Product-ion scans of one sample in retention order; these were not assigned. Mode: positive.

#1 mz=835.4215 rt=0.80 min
• (421.2187 999)
• (437.1929 332)
• (835.4207 558)

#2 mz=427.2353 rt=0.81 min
• (59.0636 266)
• (88.1129 11)
• (89.0599 11)
• (133.0852 19)
• (201.1286 11)
• (283.1739 13)
• (356.2666 55)
• (356.2846 11)
• (374.2705 29)
• (374.3033 11)
• (410.3031 36)
• (410.3179 61)
• (418.8045 15)
• (427.2346 999)

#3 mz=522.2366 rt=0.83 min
• (260.9908 52)
• (337.0258 98)
• (393.0853 347)
• (437.1904 45)
• (449.1470 999)
• (505.2133 83)
• (522.2408 202)

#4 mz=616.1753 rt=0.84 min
• (230.2480 11)
• (459.2736 9)
• (498.1453 15)
• (557.1596 111)
• (599.4324 24)
• (616.1743 999)

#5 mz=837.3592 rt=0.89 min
• (421.2116 72)
• (422.2061 47)
• (423.1587 600)
• (423.2070 41)
• (437.1966 92)
• (438.2004 60)
• (453.1691 999)
• (495.2201 94)
• (820.5717 65)
• (837.3630 318)

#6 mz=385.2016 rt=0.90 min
• (133.0643 999)
• (251.1270 511)

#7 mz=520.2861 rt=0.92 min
• (88.1127 262)
• (184.0730 67)
• (217.0994 68)
• (438.1968 195)
• (447.1707 72)
• (479.3151 54)
• (503.2311 999)
• (503.2976 62)
• (520.2798 894)

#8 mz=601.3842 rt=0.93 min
• (119.0875 66)
• (133.0863 58)
• (230.2463 56)
• (231.2514 54)
• (415.2436 57)
• (415.2580 103)
• (416.2124 62)
• (416.2558 162)
• (437.1897 133)
• (519.1837 60)
• (543.3167 130)
• (543.3305 53)
• (584.4391 80)
• (601.3932 999)

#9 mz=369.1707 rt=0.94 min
• (105.0688 112)
• (133.0649 598)
• (145.1005 254)
• (155.0804 117)
• (158.0726 145)
• (173.0973 999)
• (194.0718 109)
• (219.1005 400)
• (277.0874 142)
• (278.0861 297)
• (313.1161 268)
• (351.3072 140)
• (352.1654 184)
• (369.1696 353)

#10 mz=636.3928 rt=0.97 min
• (539.4117 172)
• (556.4404 999)
• (636.3848 216)

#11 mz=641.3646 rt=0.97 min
• (219.1771 10)
• (272.2695 10)
• (274.2646 8)
• (341.1717 28)
• (342.1760 10)
• (343.2204 7)
• (474.3517 9)
• (521.2315 13)
• (525.2518 15)
• (542.3143 11)
• (561.3928 128)
• (581.1606 8)
• (581.2760 49)
• (641.3652 999)

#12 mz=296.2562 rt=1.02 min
• (149.0229 999)
• (205.0862 111)
• (279.1604 213)
• (296.2569 96)

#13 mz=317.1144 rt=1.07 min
• (98.9723 22)
• (155.1404 19)
• (196.9168 25)
• (196.9524 27)
• (236.2509 20)
• (256.9623 122)
• (257.0055 14)
• (257.0383 16)
• (264.2359 32)
• (281.2541 18)
• (282.2512 192)
• (300.1847 27)
• (300.2609 145)
• (317.1139 999)

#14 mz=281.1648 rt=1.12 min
• (57.0728 73)
• (98.9757 48)
• (121.0305 57)
• (149.0228 485)
• (150.0251 801)
• (151.0273 999)
• (205.0854 44)
• (207.0911 128)
• (281.1629 395)

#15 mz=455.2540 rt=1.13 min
• (59.0622 487)
• (88.1124 27)
• (119.0881 20)
• (395.0930 41)
• (395.2577 45)
• (455.2561 999)

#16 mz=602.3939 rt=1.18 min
• (184.0725 142)
• (526.3292 63)
• (544.3394 999)
• (602.3908 169)

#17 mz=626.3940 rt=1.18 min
• (184.0728 112)
• (550.3305 61)
• (568.3406 999)
• (626.3893 119)

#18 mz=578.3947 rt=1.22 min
• (184.0728 149)
• (502.3245 64)
• (520.3387 999)
• (578.3902 139)

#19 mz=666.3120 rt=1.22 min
• (104.1077 34)
• (282.0483 18)
• (367.1951 117)
• (503.1892 47)
• (520.3333 37)
• (547.2122 38)
• (550.2602 103)
• (606.2850 360)
• (666.3031 999)

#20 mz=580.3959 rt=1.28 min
• (104.1074 54)
• (184.0736 92)
• (504.3325 57)
• (521.3442 197)
• (522.3439 999)
• (550.3027 255)
• (580.3993 173)

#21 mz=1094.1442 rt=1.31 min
• (104.1061 76)
• (520.3386 88)
• (542.3218 182)
• (544.3434 96)
• (558.2977 414)
• (559.2958 173)
• (566.3148 94)
• (582.2944 383)
• (583.2856 88)
• (1063.6711 284)
• (1070.6315 70)
• (1085.6542 231)
• (1086.6582 234)
• (1094.1449 999)

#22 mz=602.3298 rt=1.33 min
• (184.0732 105)
• (526.3307 56)
• (544.3397 999)
• (602.3313 46)

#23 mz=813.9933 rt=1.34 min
• (483.2466 237)
• (507.2471 142)
• (542.3207 999)
• (566.3219 579)
• (813.9860 493)

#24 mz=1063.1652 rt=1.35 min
• (184.0735 7)
• (483.2491 13)
• (484.2509 10)
• (502.3239 8)
• (520.3410 56)
• (521.3481 10)
• (542.3228 37)
• (543.3251 32)
• (544.3380 49)
• (566.3181 7)
• (1039.6703 48)
• (1040.6813 28)
• (1061.6525 47)
• (1063.1566 999)

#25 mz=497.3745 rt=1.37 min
• (125.0000 45)
• (184.0732 999)
• (185.0761 298)
• (479.3321 95)

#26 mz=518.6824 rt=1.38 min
• (146.9817 239)
• (313.2739 389)
• (459.2480 999)

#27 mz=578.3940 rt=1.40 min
• (184.0731 111)
• (502.3298 65)
• (520.3404 999)
• (578.3929 163)

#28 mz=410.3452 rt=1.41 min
• (89.0609 165)
• (133.0856 220)
• (151.0944 65)
• (239.1483 709)
• (327.1766 82)
• (349.1663 68)
• (350.1718 259)
• (352.2039 90)
• (357.2794 154)
• (368.2180 46)
• (375.2962 117)
• (393.2452 179)
• (393.3238 999)
• (410.3495 992)

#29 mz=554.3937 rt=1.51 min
• (184.0734 162)
• (478.3283 81)
• (496.3401 999)
• (554.3931 137)

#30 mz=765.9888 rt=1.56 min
• (459.2465 272)
• (518.3228 999)
• (765.9862 300)

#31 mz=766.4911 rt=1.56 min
• (459.2485 277)
• (460.2513 100)
• (518.3222 999)
• (519.3255 413)
• (766.4890 384)

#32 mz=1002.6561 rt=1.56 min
• (496.3382 70)
• (518.3232 45)
• (991.6688 275)
• (1002.6571 999)

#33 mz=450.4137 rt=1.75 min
• (59.0638 30)
• (88.1138 652)
• (330.2250 48)
• (415.2002 29)
• (415.3124 29)
• (433.1520 276)
• (433.1905 37)
• (450.4158 999)

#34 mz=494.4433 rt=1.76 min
• (88.1134 486)
• (104.1077 46)
• (184.0764 125)
• (228.9972 65)
• (364.1890 36)
• (365.1839 77)
• (434.1599 59)
• (435.1727 40)
• (437.1783 55)
• (438.1714 60)
• (476.3184 83)
• (477.2274 109)
• (477.2976 41)
• (494.4360 999)

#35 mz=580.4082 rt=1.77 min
• (184.0733 116)
• (504.3461 71)
• (522.3561 999)
• (580.4072 169)

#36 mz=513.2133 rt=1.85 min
• (457.1519 999)
• (513.2156 407)

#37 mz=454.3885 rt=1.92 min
• (88.1149 34)
• (100.1128 61)
• (101.1118 44)
• (165.0927 40)
• (293.2061 36)
• (313.2746 109)
• (334.1737 115)
• (337.3262 60)
• (391.3175 30)
• (394.2244 47)
• (409.3331 328)
• (419.3426 64)
• (437.3593 66)
• (454.3883 999)

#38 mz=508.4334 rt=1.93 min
• (88.1143 23)
• (100.1125 268)
• (104.1051 50)
• (125.0008 23)
• (184.0718 61)
• (229.0036 35)
• (379.1692 31)
• (404.2833 20)
• (435.1669 104)
• (447.2698 21)
• (448.2765 36)
• (491.2309 61)
• (491.2957 49)
• (508.4368 999)

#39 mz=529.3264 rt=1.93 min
• (104.1076 62)
• (162.9479 19)
• (240.1037 21)
• (327.2859 29)
• (329.2071 30)
• (330.2106 29)
• (445.2130 23)
• (470.2576 23)
• (473.1263 157)
• (489.2320 22)
• (492.2709 36)
• (492.3439 135)
• (499.7906 37)
• (529.3273 999)

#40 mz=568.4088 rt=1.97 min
• (184.0732 145)
• (492.3460 69)
• (510.3552 999)
• (568.4065 163)

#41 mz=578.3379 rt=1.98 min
• (88.1132 192)
• (119.0868 51)
• (120.0883 25)
• (237.1620 26)
• (393.0837 18)
• (398.2023 19)
• (435.1747 40)
• (449.1538 35)
• (491.2179 21)
• (520.3466 86)
• (529.3247 25)
• (533.2842 181)
• (561.2790 25)
• (578.3361 999)

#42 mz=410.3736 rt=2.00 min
• (59.0622 410)
• (85.1005 21)
• (149.0239 28)
• (151.0750 17)
• (165.0917 30)
• (180.1111 20)
• (248.1770 20)
• (262.9835 17)
• (375.2429 18)
• (392.3150 17)
• (393.2661 38)
• (393.3122 67)
• (410.3736 999)

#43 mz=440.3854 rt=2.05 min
• (88.1143 55)
• (89.0610 50)
• (90.0621 21)
• (133.0880 87)
• (134.0896 36)
• (135.0901 29)
• (178.1136 24)
• (239.1507 165)
• (240.1529 290)
• (241.1545 253)
• (320.1981 34)
• (405.3419 19)
• (423.3594 321)
• (440.3824 999)

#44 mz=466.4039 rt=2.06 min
• (88.1130 39)
• (89.0639 13)
• (133.0844 25)
• (239.1500 118)
• (255.2318 39)
• (255.2437 5)
• (259.0207 14)
• (403.3605 24)
• (413.3426 27)
• (421.3492 53)
• (431.3197 21)
• (431.3545 34)
• (449.3643 36)
• (466.4096 999)

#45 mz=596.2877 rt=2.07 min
• (88.1135 267)
• (132.1411 14)
• (509.3872 28)
• (519.2958 17)
• (534.2731 57)
• (536.1890 80)
• (579.2455 18)
• (579.4766 18)
• (588.3441 18)
• (596.2899 999)

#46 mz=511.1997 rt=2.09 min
• (104.1073 29)
• (184.0730 172)
• (185.0751 36)
• (455.1346 435)
• (493.3504 76)
• (511.1969 999)

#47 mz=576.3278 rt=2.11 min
• (88.1135 250)
• (119.0859 332)
• (133.0647 82)
• (263.1278 144)
• (307.1182 45)
• (397.2010 150)
• (411.1799 71)
• (531.2737 765)
• (576.3265 999)

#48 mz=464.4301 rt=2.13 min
• (88.1128 777)
• (292.2988 314)
• (310.3119 212)
• (390.2779 94)
• (429.3314 40)
• (446.2997 159)
• (464.4313 999)

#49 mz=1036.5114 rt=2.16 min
• (397.2006 65)
• (531.2735 999)
• (548.2997 471)
• (1036.5082 403)

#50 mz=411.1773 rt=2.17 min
• (133.0647 392)
• (308.1592 93)
• (310.1706 999)
• (327.0762 77)
• (327.0955 48)
• (351.1978 219)
• (351.2302 116)
• (411.1816 513)

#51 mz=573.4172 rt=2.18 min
• (104.1057 9)
• (317.1887 36)
• (341.3091 17)
• (453.1819 185)
• (457.1404 18)
• (487.2744 17)
• (512.1982 16)
• (513.2037 34)
• (513.2431 18)
• (514.2996 11)
• (543.3405 44)
• (546.3460 28)
• (555.3263 8)
• (573.4152 999)

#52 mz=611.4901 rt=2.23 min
• (184.0731 180)
• (295.1948 521)
• (506.3642 43)
• (524.3721 999)
• (551.4341 488)

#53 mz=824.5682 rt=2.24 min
• (465.2363 104)
• (487.2822 130)
• (546.3515 635)
• (568.3415 36)
• (696.4700 32)
• (824.5770 999)

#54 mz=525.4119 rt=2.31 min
• (86.0981 61)
• (104.1080 271)
• (105.1113 105)
• (125.0003 105)
• (184.0732 878)
• (185.0762 455)
• (258.1107 50)
• (342.3098 122)
• (448.2914 62)
• (507.3649 999)
• (523.7047 71)

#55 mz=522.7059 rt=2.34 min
• (88.1135 74)
• (104.1044 315)
• (104.1128 107)
• (125.0056 395)
• (184.0714 999)
• (192.9530 200)
• (339.2876 145)
• (500.7986 176)
• (504.3445 500)
• (506.3620 118)

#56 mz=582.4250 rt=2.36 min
• (184.0739 114)
• (506.3605 78)
• (524.3712 999)
• (582.4247 130)

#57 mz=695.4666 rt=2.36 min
• (104.1069 69)
• (262.0833 40)
• (554.3358 999)
• (562.3214 45)
• (605.1960 59)
• (695.4653 380)

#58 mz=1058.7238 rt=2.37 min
• (524.3716 131)
• (546.3522 66)
• (1047.7354 568)
• (1058.7189 999)

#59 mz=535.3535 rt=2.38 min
• (104.1078 79)
• (184.0727 74)
• (341.3049 38)
• (487.2801 174)
• (490.3128 117)
• (496.8175 21)
• (506.3589 200)
• (524.3713 502)
• (526.3514 53)
• (535.3561 999)

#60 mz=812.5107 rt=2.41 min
• (104.1070 28)
• (184.0730 25)
• (471.2997 28)
• (506.3665 47)
• (524.3711 132)
• (530.3813 412)
• (546.3493 31)
• (812.5125 999)

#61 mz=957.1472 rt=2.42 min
• (104.1080 40)
• (487.2771 73)
• (546.3522 355)
• (547.3589 16)
• (562.3265 18)
• (616.1842 24)
• (617.1776 32)
• (675.2366 16)
• (786.4734 16)
• (816.0187 190)
• (901.4637 47)
• (957.1448 999)

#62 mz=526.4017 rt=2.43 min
• (86.0970 41)
• (104.1079 242)
• (105.1110 95)
• (124.9995 62)
• (184.0733 999)
• (185.0763 474)
• (186.0776 318)
• (343.3101 59)
• (508.3679 762)
• (524.7017 47)

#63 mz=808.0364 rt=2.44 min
• (487.2802 206)
• (546.3528 999)
• (808.0364 329)

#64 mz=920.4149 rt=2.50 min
• (284.3287 31)
• (521.1344 34)
• (525.1774 31)
• (546.3363 30)
• (546.3582 25)
• (581.2343 39)
• (594.1711 51)
• (637.3051 42)
• (638.1595 536)
• (638.2966 64)
• (656.1695 42)
• (860.3322 29)
• (920.4171 999)

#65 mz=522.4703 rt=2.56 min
• (86.0970 29)
• (86.1026 34)
• (88.1136 367)
• (104.1090 159)
• (124.9996 47)
• (184.0718 722)
• (378.1006 82)
• (449.1278 73)
• (504.3480 341)
• (505.2481 181)
• (522.4727 999)

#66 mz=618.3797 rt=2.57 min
• (88.1129 318)
• (531.2736 44)
• (618.3793 999)

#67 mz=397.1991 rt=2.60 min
• (119.0859 449)
• (129.0538 19)
• (133.0638 80)
• (133.0688 42)
• (135.0805 106)
• (207.1003 36)
• (263.1293 307)
• (315.2204 30)
• (337.1927 23)
• (337.2948 54)
• (380.2897 33)
• (397.2032 999)

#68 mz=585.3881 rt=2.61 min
• (133.0844 58)
• (219.1730 888)
• (220.1774 999)
• (221.1763 398)
• (304.2563 44)
• (512.3187 143)
• (525.1632 224)
• (525.1820 203)
• (525.2128 232)
• (568.3925 91)

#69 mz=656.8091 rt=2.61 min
• (525.1801 77)
• (526.1859 40)
• (527.1873 91)
• (581.2434 357)
• (582.2453 91)
• (583.2499 361)
• (637.3074 972)
• (638.3087 40)
• (639.3120 999)
• (640.3142 68)
• (648.2972 40)
• (654.3360 138)
• (656.8101 305)

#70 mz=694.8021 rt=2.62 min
• (59.0642 133)
• (393.1095 48)
• (469.1139 84)
• (525.1832 105)
• (579.5351 616)
• (581.2131 58)
• (581.2433 356)
• (581.2688 76)
• (637.3043 965)
• (656.2800 424)
• (686.2897 545)
• (694.8007 999)

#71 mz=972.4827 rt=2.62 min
• (581.2443 169)
• (637.3046 999)
• (654.3317 327)
• (972.4805 263)

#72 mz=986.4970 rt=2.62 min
• (581.2402 170)
• (637.3013 999)
• (654.3315 226)
• (659.2949 148)
• (660.2924 77)
• (675.2529 88)
• (676.2639 87)
• (677.2700 50)
• (682.3623 915)
• (986.4965 343)

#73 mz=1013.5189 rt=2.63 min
• (376.3198 270)
• (377.3219 185)
• (581.2471 135)
• (637.3051 999)
• (654.3309 249)
• (659.2830 153)
• (736.4118 948)
• (974.9274 382)
• (975.4138 43)
• (1013.5162 560)

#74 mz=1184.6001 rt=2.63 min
• (397.2013 57)
• (531.2746 999)
• (548.3021 124)
• (637.3054 78)
• (1184.5997 475)

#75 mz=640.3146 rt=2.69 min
• (219.1734 17)
• (338.0255 18)
• (339.0279 22)
• (395.0907 21)
• (472.1277 21)
• (527.1738 26)
• (527.1927 25)
• (528.1913 65)
• (581.2468 22)
• (583.2524 103)
• (584.2521 349)
• (623.3026 22)
• (640.3109 999)

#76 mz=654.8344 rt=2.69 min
• (337.0253 42)
• (393.0852 40)
• (525.1816 128)
• (581.2438 467)
• (582.2476 85)
• (637.3066 999)
• (638.3107 265)

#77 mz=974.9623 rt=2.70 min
• (581.2409 92)
• (637.3062 999)
• (638.3003 156)
• (639.3091 112)
• (654.3175 113)
• (659.2853 416)
• (659.3233 110)
• (675.2610 46)
• (966.4446 55)
• (974.9561 478)

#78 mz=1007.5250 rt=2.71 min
• (369.3008 653)
• (370.2999 999)
• (371.3079 493)
• (617.1899 152)
• (637.3080 301)
• (659.2756 307)
• (677.2689 375)
• (724.4062 635)
• (725.4042 149)
• (738.4198 175)
• (947.4094 170)
• (947.4952 245)
• (947.5339 335)
• (1007.5163 768)

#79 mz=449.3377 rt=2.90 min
• (59.0632 474)
• (88.1128 75)
• (449.3352 999)

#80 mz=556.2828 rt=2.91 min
• (159.0806 178)
• (175.0158 43)
• (231.0775 47)
• (357.0690 47)
• (371.2289 81)
• (373.1013 64)
• (483.1965 97)
• (539.2576 999)
• (556.2812 150)

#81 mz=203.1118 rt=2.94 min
• (82.9981 999)
• (101.0089 794)
• (101.9537 124)
• (143.0179 156)
• (143.0552 871)
• (143.0700 138)
• (151.0726 71)
• (161.0682 73)
• (161.0736 44)
• (161.0960 58)
• (161.1345 44)
• (203.1125 451)

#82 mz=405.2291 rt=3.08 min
• (59.0629 13)
• (149.0247 8)
• (193.0789 9)
• (197.1104 9)
• (298.0779 11)
• (322.2204 16)
• (327.2820 8)
• (344.9803 16)
• (345.2216 82)
• (388.1971 30)
• (405.2304 999)

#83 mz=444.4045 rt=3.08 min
• (100.1129 168)
• (309.2088 69)
• (310.2132 166)
• (311.2949 141)
• (323.2256 313)
• (324.2299 999)
• (384.2523 215)
• (384.2862 50)
• (444.4035 303)

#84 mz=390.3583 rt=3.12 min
• (329.2466 216)
• (330.2462 999)
• (355.2832 165)
• (373.3074 59)
• (390.3527 537)

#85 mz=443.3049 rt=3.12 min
• (309.2089 180)
• (323.2249 999)
• (383.2472 238)

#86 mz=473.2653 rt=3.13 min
• (59.0615 104)
• (301.1404 72)
• (310.2139 44)
• (413.2655 999)
• (420.2271 175)
• (430.3291 191)
• (458.3351 47)

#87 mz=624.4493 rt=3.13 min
• (165.0917 260)
• (280.1047 44)
• (429.3675 67)
• (431.3858 999)
• (564.2108 46)
• (564.2387 41)
• (565.3266 57)
• (607.4165 207)
• (624.4471 705)

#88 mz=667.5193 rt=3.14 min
• (309.2091 181)
• (323.2252 202)
• (383.2451 37)
• (607.4952 189)
• (667.5170 999)

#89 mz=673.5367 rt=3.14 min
• (329.2421 999)
• (367.2814 164)
• (389.2617 58)
• (613.4975 52)
• (673.5325 608)

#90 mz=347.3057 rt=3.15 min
• (57.0740 68)
• (97.0976 63)
• (209.9452 154)
• (254.2545 85)
• (255.2601 481)
• (264.0791 69)
• (269.9692 122)
• (286.9897 72)
• (287.9805 72)
• (327.2899 154)
• (329.2956 999)
• (330.0089 199)
• (330.0235 116)
• (347.3018 559)

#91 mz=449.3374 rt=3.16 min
• (59.0629 413)
• (104.9938 92)
• (315.2273 66)
• (367.2825 999)
• (389.2575 404)
• (393.0717 100)
• (449.3381 771)

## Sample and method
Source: Rattus norvegicus
Treatment: 8 weeks exercise training
Time: 106 week of age
Sex: Female
Material: plasma
Strain: high responder to training (HRT)
Method: RP LC-QTOF
Dataset: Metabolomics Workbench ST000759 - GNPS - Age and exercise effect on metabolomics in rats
